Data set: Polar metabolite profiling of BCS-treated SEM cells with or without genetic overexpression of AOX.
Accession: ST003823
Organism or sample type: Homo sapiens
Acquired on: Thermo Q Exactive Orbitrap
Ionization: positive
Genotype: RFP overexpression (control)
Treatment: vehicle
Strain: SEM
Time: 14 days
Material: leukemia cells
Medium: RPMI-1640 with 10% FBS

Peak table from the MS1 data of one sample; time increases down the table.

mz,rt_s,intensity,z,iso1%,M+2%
270.190,129,1.8e5,-,-,-
299.195,129,1.7e5,-,-,-
310.109,129,1.6e5,-,-,-
482.358,129,1.5e5,-,-,-
168.138,129,1.4e5,-,-,-
111.091,129,1.4e5,-,-,-
180.101,131,6.5e5,-,-,-
245.174,131,6.0e5,-,-,-
294.153,131,4.3e5,-,-,-
173.132,131,3.5e5,-,-,-
277.127,131,3.4e5,-,-,-
415.251,131,3.2e5,-,-,-
227.177,131,3.0e5,-,-,-
138.127,131,3.0e5,-,-,-
191.142,131,2.5e5,-,-,-
395.992,131,2.5e5,-,-,-
202.180,131,2.4e5,-,-,-
245.187,131,2.3e5,-,-,-
532.438,131,2.2e5,-,-,-
345.283,131,2.1e5,-,-,-
136.112,131,1.9e5,-,-,-
413.019,131,1.8e5,-,-,-
346.154,131,1.8e5,-,-,-
149.117,131,1.7e5,-,-,-
300.288,131,1.6e5,-,-,-
83.085,131,1.6e5,-,-,-
268.175,131,1.1e5,-,-,-
179.091,132,4.0e5,-,-,-
450.319,132,3.7e5,-,-,-
124.112,132,3.0e5,-,-,-
209.138,132,2.7e5,-,-,-
238.044,132,2.7e5,-,-,-
247.087,132,2.3e5,-,-,-
499.097,132,2.3e5,-,-,-
254.159,132,1.8e5,-,-,-
190.158,132,1.7e5,-,-,-
150.091,132,1.2e5,-,-,-
166.122,132,8.6e4,-,-,-
223.153,134,5.6e5,-,-,-
269.098,134,5.1e5,-,-,-
517.119,134,4.0e5,-,-,-
267.180,134,3.2e5,-,-,-
164.073,134,3.1e5,-,-,-
273.216,134,2.9e5,-,-,-
414.297,134,2.6e5,-,-,-
158.117,134,1.9e5,-,-,-
200.128,134,1.8e5,-,-,-
314.179,134,1.7e5,-,-,-
158.096,134,1.6e5,-,-,-
240.231,134,1.6e5,-,-,-
347.252,134,1.4e5,-,-,-
197.117,134,1.3e5,-,-,-
154.122,134,1.2e5,-,-,-
237.195,134,1.1e5,-,-,-
73.064,134,1.1e5,-,-,-
213.159,134,1.1e5,-,-,-
754.525,134,1.0e5,-,-,-
165.102,135,2.0e5,-,-,-
229.190,135,1.5e5,-,-,-
185.128,135,1.3e5,-,-,-
274.164,135,1.0e5,-,-,-
298.126,135,8.1e4,-,-,-
171.101,135,7.3e4,-,-,-
251.174,137,4.6e5,-,-,-
165.112,137,3.2e5,-,-,-
167.143,137,2.1e5,-,-,-
253.164,137,1.9e5,-,-,-
219.112,137,1.7e5,-,-,-
155.117,137,1.6e5,-,-,-
313.174,137,8.7e4,-,-,-
357.236,138,6.4e5,1,14,-
179.127,138,5.2e5,-,-,-
260.185,138,5.0e5,-,-,-
233.124,138,4.6e5,-,-,-
265.164,138,4.5e5,-,-,-
313.966,138,4.2e5,-,-,-
451.060,138,4.1e5,-,-,-
315.262,138,3.4e5,-,-,-
219.056,138,3.2e5,-,-,-
130.086,138,3.1e5,-,-,-
156.080,138,2.9e5,-,-,-
485.081,138,2.8e5,-,-,-
236.139,138,2.7e5,-,-,-
156.138,138,2.6e5,-,-,-
518.003,138,2.5e5,-,-,-
227.211,138,2.4e5,-,-,-
298.163,138,2.2e5,-,-,-
235.117,138,2.1e5,-,-,-
152.106,138,1.9e5,-,-,-
144.138,138,1.9e5,-,-,-
168.101,138,1.3e5,-,-,-
215.127,138,1.3e5,-,-,-
126.091,138,1.3e5,-,-,-
151.075,138,1.2e5,-,-,-
326.195,138,1.2e5,-,-,-
202.118,138,1.1e5,-,-,-
182.117,138,1.1e5,-,-,-
220.072,138,9.9e4,-,-,-
170.153,140,5.5e5,-,-,-
242.174,140,5.3e5,-,-,-
262.150,140,5.2e5,-,-,-
174.148,140,4.7e5,-,-,-
367.003,140,4.7e5,-,-,-
152.143,140,4.0e5,-,-,-
251.148,140,3.6e5,-,-,-
404.073,140,3.0e5,-,-,-
186.112,140,2.9e5,-,-,-
135.116,140,2.5e5,-,-,-
246.169,140,2.3e5,-,-,-
185.117,140,2.3e5,-,-,-
153.127,140,2.2e5,-,-,-
223.132,140,2.1e5,-,-,-
227.127,140,2.0e5,-,-,-
136.075,140,2.0e5,-,-,-
142.122,140,2.0e5,-,-,-
151.086,140,1.8e5,-,-,-
201.112,140,1.8e5,-,-,-
179.142,140,1.7e5,-,-,-
244.154,140,1.7e5,-,-,-
245.137,140,1.7e5,-,-,-
129.102,140,1.5e5,-,-,-
260.148,140,1.5e5,-,-,-
140.107,140,1.4e5,-,-,-
215.138,140,1.4e5,-,-,-
163.122,140,1.4e5,-,-,-
128.107,140,1.2e5,-,-,-
125.107,140,1.2e5,-,-,-
137.059,140,1.2e5,-,-,-
156.101,140,1.2e5,-,-,-
242.138,140,1.0e5,-,-,-
177.112,141,6.3e5,-,-,-
183.112,141,2.9e5,-,-,-
358.205,141,2.7e5,-,-,-
128.143,141,1.6e5,-,-,-
226.143,141,1.6e5,-,-,-
356.252,141,1.4e5,-,-,-
160.133,141,1.2e5,-,-,-
229.154,141,1.1e5,-,-,-
761.983,141,1.0e5,-,-,-
130.122,141,1.0e5,-,-,-
153.138,141,9.1e4,-,-,-
228.122,141,9.0e4,-,-,-
184.133,143,3.6e5,-,-,-
211.045,143,8.7e4,-,-,-
204.122,143,6.7e4,-,-,-
283.029,144,2.0e5,-,-,-
231.169,144,1.5e5,-,-,-
290.093,144,8.2e4,-,-,-
190.107,146,1.6e5,-,-,-
187.144,146,6.6e4,-,-,-
270.115,146,4.7e4,-,-,-
842.651,146,4.6e4,-,-,-
139.123,147,1.8e5,-,-,-
213.087,147,1.1e5,-,-,-
154.044,147,1.0e5,-,-,-
756.542,147,7.6e4,-,-,-
213.152,147,6.2e4,-,-,-
218.110,147,5.3e4,-,-,-
234.076,149,2.7e5,-,-,-
173.128,149,8.7e4,-,-,-
159.185,149,7.4e4,-,-,-
172.071,149,6.6e4,-,-,-
778.564,149,5.4e4,-,-,-
725.551,149,4.7e4,-,-,-
252.143,149,4.5e4,-,-,-
121.076,150,3.3e5,-,-,-
244.128,150,2.2e5,-,-,-
214.107,150,1.8e5,-,-,-
314.179,150,1.3e5,-,-,-
199.096,150,1.1e5,-,-,-
414.232,150,1.0e5,-,-,-
190.097,150,9.1e4,-,-,-
316.194,150,7.0e4,-,-,-
248.169,150,6.1e4,-,-,-
121.086,150,5.7e4,-,-,-
79.021,150,5.6e4,-,-,-
198.076,150,4.6e4,-,-,-
149.070,152,4.1e5,-,-,-
139.086,152,2.0e5,-,-,-
227.175,152,1.0e5,-,-,-
146.165,152,9.3e4,-,-,-
256.092,152,8.1e4,-,-,-
189.196,152,6.9e4,-,-,-
123.091,152,6.5e4,-,-,-
181.026,153,4.8e5,-,-,-
124.075,153,2.5e5,-,-,-
198.052,153,1.8e5,-,-,-
222.052,153,1.4e5,-,-,-
270.096,153,9.8e4,-,-,-
160.075,153,7.9e4,-,-,-
250.999,153,4.5e4,-,-,-
104.070,155,5.0e5,-,-,-
172.096,155,2.5e5,-,-,-
169.097,155,1.7e5,-,-,-
169.133,155,1.2e5,-,-,-
239.078,155,6.4e4,-,-,-
336.324,156,6.8e4,-,-,-
797.578,156,5.1e4,-,-,-
360.361,156,4.9e4,-,-,-
165.090,156,4.5e4,-,-,-
